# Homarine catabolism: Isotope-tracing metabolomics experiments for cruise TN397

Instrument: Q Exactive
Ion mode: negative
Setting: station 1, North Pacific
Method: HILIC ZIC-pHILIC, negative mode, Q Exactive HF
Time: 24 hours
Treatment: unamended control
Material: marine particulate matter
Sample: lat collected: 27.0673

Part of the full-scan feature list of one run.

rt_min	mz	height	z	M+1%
0.08	99.0553	3.1e5	-	-
0.10	116.0244	4.1e5	-	-
0.10	98.0349	4.1e5	-	-
0.10	100.0393	4.1e5	-	-
0.10	101.0346	4.0e5	-	-
0.10	134.8937	4.0e5	-	-
0.10	189.0777	4.0e5	-	-
0.10	126.0299	3.4e5	-	-
0.10	112.0393	3.4e5	-	-
0.10	135.0554	3.3e5	-	-
0.10	187.0619	3.1e5	-	-
0.10	87.0189	3.1e5	-	-
0.10	112.9982	2.8e5	-	-
0.10	129.0296	2.7e5	-	-
0.10	112.0029	2.7e5	-	-
0.10	137.0459	2.6e5	-	-
0.10	88.0029	2.6e5	-	-
0.10	104.0243	2.6e5	-	-
0.10	128.0343	2.2e5	-	-
0.10	173.0462	2.2e5	-	-
0.10	79.0290	2.2e5	-	-
0.10	116.0343	2.1e5	-	-
0.10	202.0731	1.8e5	-	-
0.10	165.0411	1.7e5	-	-
0.10	108.0445	1.3e5	-	-
0.10	103.0025	1.2e5	-	-
0.11	152.9168	2.9e5	-	-
0.11	88.9869	1.4e5	-	-
0.11	140.9646	1.4e5	-	-
0.13	196.9229	3.0e5	-	-
0.13	117.0181	2.8e5	-	-
0.13	115.0026	2.8e5	-	-
0.13	144.9746	2.4e5	-	-
0.13	176.9319	1.8e5	-	-
0.13	165.0186	1.2e5	-	-
0.13	61.0359	1.1e5	-	-
0.13	63.9994	6.8e4	-	-
0.14	120.9368	2.3e5	-	-
0.14	180.9418	2.2e5	-	-
0.14	314.8772	1.8e5	-	-
0.14	199.0734	7.2e4	-	-
0.14	135.9697	7.2e4	-	-
0.14	68.0243	6.7e4	-	-
0.16	122.9665	2.8e5	-	-
0.16	136.9517	1.7e5	-	-
0.16	154.9179	1.3e5	-	-
0.16	124.9540	1.2e5	-	-
0.16	74.9608	1.1e5	-	-
0.16	129.0183	1.1e5	-	-
0.16	62.9842	8.8e4	-	-
0.17	61.0175	3.4e5	-	-
0.17	336.8591	3.1e5	-	-
0.17	177.0775	2.7e5	-	-
0.17	172.0622	2.6e5	-	-
0.17	260.8734	2.5e5	-	-
0.17	188.9388	1.3e5	-	-
0.17	115.0290	1.2e5	-	-
0.17	134.9151	1.1e5	-	-
0.17	176.9001	9.7e4	-	-
0.19	80.0106	3.4e5	-	-
0.19	166.9567	2.2e5	-	-
0.19	358.8411	1.3e5	-	-
0.19	264.8992	1.2e5	-	-
0.21	61.0015	2.8e5	-	-
0.22	224.9062	2.8e5	-	-
0.22	119.0604	1.7e5	-	-
0.22	110.0712	9.2e4	-	-
0.22	210.0784	8.8e4	-	-
0.22	146.0460	8.4e4	-	-
0.22	176.9970	8.4e4	-	-
0.24	61.1152	3.2e5	-	-
0.24	228.9318	8.9e4	-	-
0.24	96.7125	7.6e4	-	-
0.25	96.9086	1.9e5	-	-
0.25	84.0272	1.2e5	-	-
0.25	239.1400	8.8e4	-	-
0.25	84.0444	8.7e4	-	-
0.25	239.1057	7.0e4	-	-
0.25	184.9675	6.2e4	-	-
0.27	162.9593	2.5e5	-	-
0.27	213.0887	1.1e5	-	-
0.27	114.9352	9.8e4	-	-
0.29	123.9103	5.0e4	-	-
0.30	61.0271	1.3e5	-	-
0.32	124.0006	6.9e4	-	-
0.33	112.9845	6.0e4	-	-
0.35	225.0891	1.0e5	-	-
0.35	336.3277	7.3e4	-	-
0.36	186.0780	3.5e5	-	-
0.36	172.0622	3.2e5	-	-
0.36	162.0777	2.1e5	-	-
0.36	200.0938	1.4e5	-	-
0.36	158.0464	1.3e5	-	-
0.36	184.0623	1.3e5	-	-
0.36	169.0512	1.2e5	-	-
0.36	187.0733	1.1e5	-	-
0.36	156.0559	1.0e5	-	-
0.36	147.0303	9.8e4	-	-
0.36	146.0545	9.0e4	-	-
0.36	210.0784	8.7e4	-	-
